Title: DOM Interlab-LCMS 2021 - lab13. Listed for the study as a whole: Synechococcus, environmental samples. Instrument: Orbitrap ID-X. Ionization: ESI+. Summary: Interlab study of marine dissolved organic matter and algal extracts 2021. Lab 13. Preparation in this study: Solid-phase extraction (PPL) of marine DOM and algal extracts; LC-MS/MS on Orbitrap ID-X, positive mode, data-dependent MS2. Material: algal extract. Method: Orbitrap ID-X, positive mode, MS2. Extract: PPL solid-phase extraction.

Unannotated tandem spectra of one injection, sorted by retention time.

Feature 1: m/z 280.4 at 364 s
58.1 34
85.0 1
173.5 2
195.3 38
219.3 2
220.3 3
235.2 1
262.4 2
280.4 12
280.4 100
280.5 2

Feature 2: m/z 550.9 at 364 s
77.1 11
82.5 4
89.1 4
94.2 3
95.1 24
95.9 4
118.1 7
119.1 3
121.2 6
144.3 3
145.2 25
147.2 100
165.2 7
173.5 18
173.6 3
189.3 15
191.3 30
192.3 6
216.4 4
235.3 16
310.6 4
312.4 3
455.7 4
497.8 28
498.8 15
550.9 8

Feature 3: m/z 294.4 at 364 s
63.8 3
76.5 3
87.7 3
108.7 3
141.0 2
152.8 3
173.5 3
173.5 5
234.4 4
248.4 3
253.4 4
268.0 2
276.4 4
276.5 6
294.4 100
294.5 30
294.5 4
294.5 19

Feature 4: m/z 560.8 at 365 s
96.0 6
161.3 9
165.3 8
173.5 14
173.5 13
189.3 8
196.4 6
225.3 17
267.4 13
278.9 6
281.4 10
291.4 6
299.4 100
300.4 22
317.5 8
336.4 6
398.6 12
493.6 6
525.7 8
537.8 7
560.9 25

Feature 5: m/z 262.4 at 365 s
55.1 9
57.1 5
83.2 19
109.2 8
117.2 36
121.2 3
140.0 3
149.2 5
171.3 12
173.5 10
189.9 3
204.3 4
217.3 5
244.4 10
245.4 6
262.4 17
262.4 100
262.5 7

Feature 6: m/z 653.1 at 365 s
87.1 15
89.1 100
95.0 2
131.2 5
133.2 96
134.2 5
173.5 7
175.3 5
177.3 27
178.3 3
178.7 3
186.9 2
221.4 6
283.5 2
309.5 3
327.5 3
351.1 2
353.6 3
399.9 2
411.8 3
463.6 2
507.4 2
547.9 3
588.7 2
591.9 4
636.0 57
637.0 20
653.1 49

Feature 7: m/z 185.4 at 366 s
55.6 3
57.0 4
57.2 2
61.7 3
64.5 3
74.2 8
78.2 3
85.0 100
88.9 3
93.2 3
101.2 54
103.1 22
107.2 5
117.1 6
118.1 8
121.1 5
121.1 7
121.2 5
122.1 5
126.1 9
138.5 3
144.1 13
144.3 4
167.3 4
173.5 9
185.3 14
185.4 90

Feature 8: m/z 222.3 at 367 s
58.1 49
59.1 9
91.1 31
107.0 3
112.1 20
113.1 5
118.2 11
119.2 43
130.1 8
135.2 31
140.1 6
154.1 5
158.1 9
160.2 6
162.1 3
163.1 4
163.2 25
163.2 6
163.3 6
165.2 5
173.5 13
178.3 41
181.3 8
190.3 17
204.4 14
222.3 100
222.4 85
222.4 90

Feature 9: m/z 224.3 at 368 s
57.0 3
58.1 15
60.1 7
73.0 4
79.1 20
91.0 2
91.1 10
93.2 62
95.1 4
103.2 2
114.1 59
119.1 2
119.2 4
121.2 25
132.1 28
142.1 21
155.1 13
156.1 6
160.1 27
165.2 43
173.5 2
178.1 3
178.3 2
183.2 11
201.2 3
206.4 1
224.4 100
224.4 6

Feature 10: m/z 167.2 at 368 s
55.1 5
57.0 9
79.1 2
85.0 100
93.2 3
103.1 21
107.2 4
109.2 2
111.2 4
121.1 7
126.1 11
139.2 4
144.1 8
149.2 2
167.2 2
167.3 3
167.3 2

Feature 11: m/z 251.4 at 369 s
57.1 9
59.1 100
81.2 6
105.2 3
107.2 4
114.1 2
117.2 6
126.1 5
147.3 4
170.1 4
173.5 6
173.5 11
188.1 3
212.8 2
233.4 12
234.2 2
251.4 11
251.4 3
251.4 4
251.4 12
251.4 4
251.5 7

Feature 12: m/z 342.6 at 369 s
66.1 3
81.1 3
81.2 3
87.1 4
88.1 3
89.1 4
103.2 100
105.1 7
131.1 3
138.0 3
147.2 13
147.7 3
155.2 3
159.4 3
163.2 8
166.1 3
173.5 5
173.5 4
191.3 5
209.3 6
216.8 4
238.1 3
240.2 3
240.9 3
325.5 17
326.5 5
342.5 5

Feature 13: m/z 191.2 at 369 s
55.2 3
59.1 2
69.6 2
78.9 2
106.1 54
109.0 2
111.9 2
121.2 3
129.9 2
131.2 3
133.2 2
134.2 3
143.9 2
145.2 4
150.1 18
150.2 5
150.3 4
166.7 2
168.1 3
173.5 4
173.5 8
191.3 3
191.3 5
191.3 3
191.4 100

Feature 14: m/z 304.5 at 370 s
82.1 11
105.1 7
108.2 3
119.2 3
150.2 7
182.3 100
183.3 4
304.5 79

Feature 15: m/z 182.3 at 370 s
59.0 4
65.1 5
70.1 7
82.1 54
83.2 6
86.0 3
91.1 13
93.1 8
93.2 6
94.2 5
95.2 5
108.2 19
114.1 16
117.1 10
118.1 5
118.2 3
119.2 11
122.1 3
122.2 10
132.1 4
140.1 18
141.1 5
150.2 18
150.8 3
173.5 8
182.3 100
182.4 56
182.4 7

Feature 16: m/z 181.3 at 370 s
55.0 1
57.0 1
57.0 4
58.0 5
65.1 1
83.0 1
83.1 15
84.2 5
93.2 1
99.1 4
99.9 1
109.2 1
117.1 14
121.2 1
123.2 1
124.2 7
131.0 1
140.1 6
146.8 1
146.9 1
166.3 2
173.5 2
181.3 14
181.3 3
181.3 100

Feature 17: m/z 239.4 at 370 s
89.1 4
109.2 2
122.2 3
165.3 100
173.5 2
221.4 92
239.3 2
239.4 9
239.4 39

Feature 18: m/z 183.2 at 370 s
57.0 15
60.0 8
71.1 23
73.0 10
81.2 15
91.0 6
93.2 12
95.2 23
97.2 19
98.1 5
99.1 5
99.1 97
114.1 100
119.1 24
119.2 13
123.2 36
125.2 24
127.2 14
132.1 13
137.2 18
142.1 15
142.1 10
147.2 9
155.3 19
160.1 6
165.3 24
183.3 51
183.4 13

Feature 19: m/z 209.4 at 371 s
81.2 3
85.0 100
86.0 12
87.0 3
89.1 3
103.1 17
109.2 5
118.2 4
121.1 7
121.2 3
123.2 8
126.1 12
127.1 4
127.1 6
128.1 3
144.1 11
145.1 7
146.2 6
151.3 9
164.3 4
173.5 3
191.3 3
192.3 8
209.3 3
209.3 3
209.4 8
209.4 5
209.4 8

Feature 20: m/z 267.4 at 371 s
69.1 3
93.2 3
95.9 2
97.9 2
99.1 6
105.2 4
121.2 3
123.2 3
164.3 6
173.5 3
173.5 4
191.3 3
192.3 19
249.4 9
267.4 7
267.4 100
267.5 47
267.5 21

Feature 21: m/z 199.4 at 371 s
55.1 3
56.0 31
58.1 2
73.0 5
74.2 34
83.2 3
91.0 3
93.2 3
97.1 3
97.2 7
100.2 9
108.1 4
109.2 2
114.1 3
115.1 51
125.1 4
126.1 4
129.1 3
135.2 3
136.1 11
138.1 16
139.2 4
154.1 10
159.1 16
173.5 7
177.1 7
181.3 14
199.4 100

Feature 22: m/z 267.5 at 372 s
62.1 3
66.0 4
76.1 3
81.2 7
85.0 4
99.1 16
109.2 7
112.0 4
121.2 6
167.3 9
173.3 7
173.5 13
189.3 7
192.3 25
209.3 7
231.4 11
249.4 10
267.4 11
267.4 100
267.5 60
267.5 52

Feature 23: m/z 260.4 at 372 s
81.2 6
93.2 3
95.2 10
99.1 24
119.2 20
123.2 32
125.2 5
127.2 5
137.2 7
141.2 4
147.2 12
155.3 9
165.3 31
173.5 2
183.3 100
243.4 8

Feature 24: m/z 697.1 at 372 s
82.6 4
86.1 4
87.1 15
89.1 100
90.2 5
105.9 5
108.3 4
131.2 5
133.2 90
146.5 4
151.0 3
165.9 4
173.5 14
173.5 9
175.3 7
177.3 33
221.4 6
265.4 7
300.1 4
309.7 4
322.8 4
330.3 5
364.5 4
463.6 5
612.9 5
680.1 46
681.1 18
697.1 36

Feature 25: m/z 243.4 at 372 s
71.1 9
81.1 2
81.2 23
93.2 10
95.2 30
99.1 3
99.1 72
119.2 48
123.2 58
125.2 10
127.2 17
137.2 13
141.2 12
147.2 24
155.3 19
165.3 49
173.5 12
183.3 100

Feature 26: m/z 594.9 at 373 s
77.1 16
86.3 3
95.1 24
100.3 3
121.2 9
130.1 3
138.5 3
138.8 3
145.2 21
147.2 100
153.3 3
158.1 3
165.2 3
173.5 17
189.3 9
191.3 32
192.3 4
235.3 15
241.0 3
283.8 3
319.8 3
334.7 3
357.3 4
438.8 3
460.8 3
541.8 20
542.8 8
594.9 6

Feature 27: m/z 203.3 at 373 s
55.1 18
59.2 3
66.0 3
70.9 3
71.1 10
72.1 3
76.1 12
78.9 4
83.2 20
83.6 3
85.0 5
88.7 3
102.4 3
109.1 3
113.2 3
116.0 3
121.2 100
128.0 4
144.1 3
148.7 3
158.2 4
173.5 6
173.5 7
195.1 3
203.3 90
203.4 13
203.4 9

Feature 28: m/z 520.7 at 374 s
87.1 5
99.2 5
113.1 4
113.8 5
125.2 13
133.2 7
173.5 9
189.3 15
203.3 32
212.8 5
227.4 17
259.4 100
260.4 19
344.1 5
381.4 5
485.6 24
486.7 10
505.2 5

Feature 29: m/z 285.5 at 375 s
70.1 2
81.2 2
95.2 3
98.2 5
109.2 4
113.2 15
123.2 2
136.1 1
141.8 2
165.3 3
173.5 5
173.5 2
184.3 3
204.2 2
239.4 18
267.5 3
285.5 3
285.5 100
285.6 2

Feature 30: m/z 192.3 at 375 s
69.1 7
82.1 13
87.1 16
100.1 33
105.1 16
108.1 7
110.1 20
118.2 3
123.2 2
128.1 100
146.2 6
149.2 3
151.2 11
164.3 3
173.5 3
173.5 2
192.3 4
192.3 30
192.4 15

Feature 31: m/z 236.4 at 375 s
93.1 5
94.2 3
106.2 5
110.1 3
120.2 4
134.2 2
154.1 2
173.1 2
173.5 3
176.3 17
186.3 2
190.3 2
195.3 4
204.3 75
218.4 5
218.4 2
236.4 4
236.4 100
236.4 4

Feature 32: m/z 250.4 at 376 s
58.7 3
59.1 11
85.0 11
87.1 6
101.2 4
120.2 3
124.1 6
131.9 2
144.1 3
164.3 18
168.1 4
173.5 6
177.8 3
178.1 2
186.1 3
204.4 10
209.2 3
232.3 7
232.4 8
232.4 10
232.5 3
250.3 3
250.4 16
250.4 100
250.5 3

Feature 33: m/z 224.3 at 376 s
57.0 7
58.1 14
60.1 9
73.0 3
79.1 18
91.1 12
93.2 61
95.1 4
98.1 6
114.1 74
119.2 6
121.2 25
132.1 13
138.1 3
142.1 41
155.1 4
156.1 4
160.1 17
165.2 39
165.3 2
173.5 2
178.1 3
183.2 4
183.3 3
193.3 3
201.2 3
224.4 100
224.4 3

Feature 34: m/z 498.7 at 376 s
76.5 2
78.9 2
95.1 2
111.2 4
163.3 5
173.5 22
180.9 2
181.3 10
189.9 2
191.3 17
209.3 6
227.4 28
248.9 2
274.5 2
283.4 100
284.4 17
301.2 3
301.5 85
302.5 14
314.5 2
358.0 2

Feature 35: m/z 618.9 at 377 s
97.2 3
125.2 8
171.5 3
173.5 4
173.5 7
173.5 18
189.3 6
203.3 20
209.3 4
227.4 5
257.1 3
259.4 100
260.4 15
277.4 4
332.4 4
347.5 6
359.4 7
421.6 4
593.6 3

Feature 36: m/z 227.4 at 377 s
69.1 22
71.1 27
85.0 6
93.2 17
99.1 19
99.2 16
107.2 19
109.2 100
120.1 7
121.2 15
123.2 50
125.2 56
127.2 36
133.2 23
144.1 2
146.1 3
149.3 20
151.3 62
164.1 9
164.1 3
173.3 17
187.1 3
191.3 26
209.4 59

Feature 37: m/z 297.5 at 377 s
85.0 2
86.2 1
95.2 2
106.2 2
109.2 2
125.2 14
146.8 1
146.9 1
159.1 3
173.5 1
177.1 1
180.3 2
187.1 1
197.3 1
205.1 2
215.1 4
233.2 6
250.9 1
251.2 1
251.5 14
256.2 1
256.5 3
257.4 1
279.5 1
279.5 3
297.5 1
297.5 1
297.5 100

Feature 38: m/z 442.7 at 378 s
83.2 7
111.2 6
139.2 5
143.2 2
157.2 9
175.3 8
189.3 30
213.3 9
231.4 5
245.4 100
246.4 11
263.4 6

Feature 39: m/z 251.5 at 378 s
58.9 2
59.1 100
81.2 6
94.0 2
109.2 7
117.2 18
125.2 7
126.1 4
128.9 2
173.5 7
177.3 6
177.9 2
204.4 10
206.4 10
206.4 12
208.4 11
222.4 47
234.4 65
247.2 3
251.4 10
251.4 10
251.5 85

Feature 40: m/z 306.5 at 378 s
68.1 1
79.1 1
137.2 3
164.2 2
167.2 1
171.3 2
173.5 2
183.1 1
260.3 1
260.5 1
265.4 5
270.5 11
271.5 1
273.3 1
288.5 27
289.5 1
304.3 1
306.5 2
306.5 2
306.5 100
306.5 2

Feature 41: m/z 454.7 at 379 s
69.9 5
80.3 5
120.5 5
129.4 4
137.2 15
155.3 11
161.5 5
173.5 14
173.5 9
183.3 5
190.6 4
205.3 5
215.3 5
239.4 14
248.3 5
257.4 100
258.4 5
275.4 6
413.7 20

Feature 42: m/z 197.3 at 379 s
81.2 4
91.1 8
93.2 15
95.1 6
105.2 15
107.2 45
119.2 6
121.2 4
123.2 3
133.2 59
135.3 50
137.2 4
151.3 6
161.3 31
173.5 6
179.3 97
197.3 100

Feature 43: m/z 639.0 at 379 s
77.1 17
95.1 34
108.1 3
121.2 10
127.1 3
130.9 3
134.6 2
136.5 3
145.2 23
147.2 100
148.2 3
165.2 6
173.5 3
173.5 4
173.5 15
173.6 3
189.3 12
191.3 33
235.3 13
250.6 3
279.4 5
321.5 2
323.5 4
442.1 3
543.8 3
585.9 23
586.9 7
639.0 11

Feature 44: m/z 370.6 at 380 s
71.2 4
73.1 4
89.1 7
99.2 6
101.2 3
109.2 3
121.2 3
129.2 3
133.2 4
147.2 4
149.9 2
155.9 2
163.2 2
173.5 4
173.5 7
184.3 12
238.1 2
243.4 4
261.4 10
266.2 3
310.6 3
370.6 100

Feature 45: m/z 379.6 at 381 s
71.2 9
73.1 8
89.1 51
102.2 6
131.1 5
133.2 31
146.1 6
157.1 5
158.1 5
166.9 5
173.5 9
173.5 20
177.3 16
188.8 5
193.0 5
204.3 6
221.4 11
232.3 71
233.3 9
239.4 5
245.7 5
250.3 100
251.3 17
272.8 5
300.9 5
379.5 11
379.6 8

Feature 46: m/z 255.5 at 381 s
81.2 5
95.2 12
99.2 3
115.2 100
123.2 14
136.2 5
141.2 9
155.3 3
164.2 2
196.3 3
237.4 4
255.5 47

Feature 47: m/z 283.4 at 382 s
72.1 40
81.2 5
89.2 13
99.1 4
103.1 6
145.2 14
163.3 14
173.5 6
181.3 5
190.3 19
195.3 11
209.3 20
238.3 100
239.3 5
265.4 7
283.4 51
283.5 15
283.5 7

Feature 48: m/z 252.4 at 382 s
59.1 9
60.1 3
109.2 5
122.2 6
126.1 2
126.1 3
126.2 4
136.2 3
170.1 2
173.5 2
188.1 2
192.3 22
193.3 4
202.3 3
220.4 75
234.4 6
234.4 7
252.4 100
252.4 2
252.4 6

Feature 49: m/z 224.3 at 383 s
57.0 3
58.1 14
60.1 7
73.0 6
79.1 18
91.0 3
91.1 11
93.2 61
95.1 5
103.2 1
105.1 2
114.1 54
119.2 5
121.2 22
132.1 25
133.1 2
142.1 20
155.1 14
156.1 6
160.1 30
165.2 39
173.5 3
178.1 3
179.2 2
183.2 12
201.2 4
224.4 100
224.4 2

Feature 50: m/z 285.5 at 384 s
67.1 3
68.1 1
71.9 1
95.2 2
99.2 21
109.2 8
109.9 1
113.2 3
129.3 1
141.0 1
163.0 1
173.5 4
218.9 1
222.1 1
225.4 1
239.4 5
271.4 6
272.4 1
282.0 1
285.4 20
285.5 2
285.5 1
285.5 100

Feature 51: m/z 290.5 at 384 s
84.1 4
95.1 4
102.2 34
149.2 21
161.0 5
166.3 23
173.5 16
184.3 55
191.3 39
198.3 22
208.3 51
223.4 25
232.3 31
240.4 100
250.3 19
260.9 4
265.7 5
272.5 23
272.5 61
290.5 81
290.5 93
